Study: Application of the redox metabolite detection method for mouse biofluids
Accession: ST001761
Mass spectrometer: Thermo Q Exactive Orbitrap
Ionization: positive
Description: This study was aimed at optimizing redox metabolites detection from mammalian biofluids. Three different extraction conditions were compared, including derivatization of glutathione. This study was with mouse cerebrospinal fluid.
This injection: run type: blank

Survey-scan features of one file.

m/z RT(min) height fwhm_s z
400.882 20.13 2.4e4 139 -
205.144 20.13 2.0e4 8 -
129.066 20.13 1.9e4 15 -
137.071 20.13 1.8e4 12 -
202.144 20.13 1.8e4 14 -
184.133 20.13 1.8e4 20 -
175.131 20.13 1.6e4 9 -
198.962 20.15 2.1e4 29 -
126.128 20.15 2.0e4 60 -
223.169 20.15 1.7e4 15 -
440.875 20.15 1.6e4 15 -
98.071 20.15 1.5e4 18 -
180.113 20.15 1.5e4 14 -
85.076 20.15 1.4e4 12 -
128.118 20.15 1.2e4 11 -
195.138 20.18 2.2e4 41 -
244.190 20.18 1.8e4 23 -
83.085 20.18 1.6e4 17 -
146.081 20.18 1.4e4 11 -
118.123 20.20 2.3e4 44 -
113.071 20.20 1.6e4 9 -
99.055 20.20 1.5e4 11 -
306.263 20.20 1.4e4 17 -
210.170 20.23 2.4e4 39 -
262.165 20.23 2.4e4 23 -
137.107 20.23 2.3e4 32 -
285.200 20.23 2.1e4 18 -
134.118 20.23 2.1e4 12 -
440.837 20.23 1.8e4 9 -
168.113 20.25 1.7e4 14 -
462.857 20.25 1.6e4 11 -
249.170 20.25 1.3e4 14 -
278.928 20.28 2.3e4 47 -
218.895 20.28 2.1e4 24 -
532.384 20.28 1.9e4 21 -
204.123 20.28 1.8e4 9 -
196.105 20.31 1.6e4 9 -
155.047 20.31 1.4e4 12 -
214.939 20.33 2.4e4 29 -
136.087 20.33 1.9e4 39 -
159.113 20.33 1.9e4 41 -
168.102 20.33 1.3e4 9 -
144.175 20.36 2.3e4 101 -
208.181 20.36 2.3e4 33 -
121.040 20.36 2.0e4 12 -
166.086 20.36 1.7e4 39 -
128.143 20.36 1.4e4 12 -
144.043 20.38 2.4e4 157 -
184.073 20.38 2.1e4 35 -
293.174 20.38 1.7e4 11 -
208.133 20.38 1.6e4 29 -
359.922 20.38 1.4e4 14 -
180.102 20.41 2.0e4 33 -
139.018 20.43 7.0e4 17 -
154.123 20.43 2.3e4 48 -
116.071 20.43 2.0e4 14 -
153.066 20.43 1.9e4 36 -
108.081 20.43 1.6e4 12 -
163.098 20.46 2.3e4 8 -
360.863 20.46 1.6e4 18 -
129.127 20.46 1.6e4 11 -
126.055 20.48 2.2e4 81 -
168.113 20.48 1.9e4 14 -
136.076 20.51 1.9e4 26 -
170.129 20.51 1.7e4 12 -
113.071 20.51 1.7e4 11 -
214.180 20.53 2.2e4 20 -
156.113 20.53 2.1e4 41 -
175.131 20.53 2.0e4 15 -
322.905 20.53 1.9e4 38 -
175.112 20.53 1.7e4 14 -
98.984 20.56 5.3e4 17 -
197.117 20.56 2.3e4 20 -
342.170 20.56 1.9e4 21 -
760.218 20.56 1.8e4 21 -
180.113 20.56 1.7e4 15 -
230.140 20.58 1.9e4 12 -
238.180 20.58 1.7e4 12 -
106.086 20.58 1.6e4 24 -
145.019 20.61 2.4e4 14 -
134.118 20.61 1.9e4 9 -
153.113 20.61 1.9e4 29 -
227.164 20.61 1.7e4 15 -
143.070 20.61 1.3e4 17 -
305.251 20.63 2.1e4 30 -
557.246 20.63 2.0e4 12 -
185.184 20.63 2.0e4 9 -
165.113 20.63 1.9e4 20 -
121.101 20.63 1.9e4 30 -
204.123 20.63 1.9e4 12 -
130.123 20.63 1.8e4 11 -
89.071 20.63 1.7e4 11 -
306.263 20.63 1.7e4 20 -
137.107 20.63 1.6e4 9 -
193.134 20.68 2.0e4 30 -
99.092 20.68 1.9e4 11 -
84.044 20.68 1.7e4 11 -
169.170 20.68 1.6e4 18 -
139.018 20.71 6.3e4 11 -
182.024 20.71 1.8e4 29 -
576.410 20.71 1.7e4 11 -
179.990 20.73 1.7e4 24 -
179.092 20.73 1.4e4 12 -
145.122 20.76 2.2e4 27 -
444.845 20.76 1.8e4 14 -
149.096 20.76 1.4e4 12 -
209.165 20.78 1.5e4 12 -
236.149 20.78 1.3e4 12 -
279.180 20.81 1.8e4 11 -
113.071 20.81 1.4e4 17 -
260.912 20.83 2.0e4 24 -
148.087 20.83 1.4e4 9 -
207.123 20.83 1.3e4 14 -
229.143 20.91 2.2e4 21 -
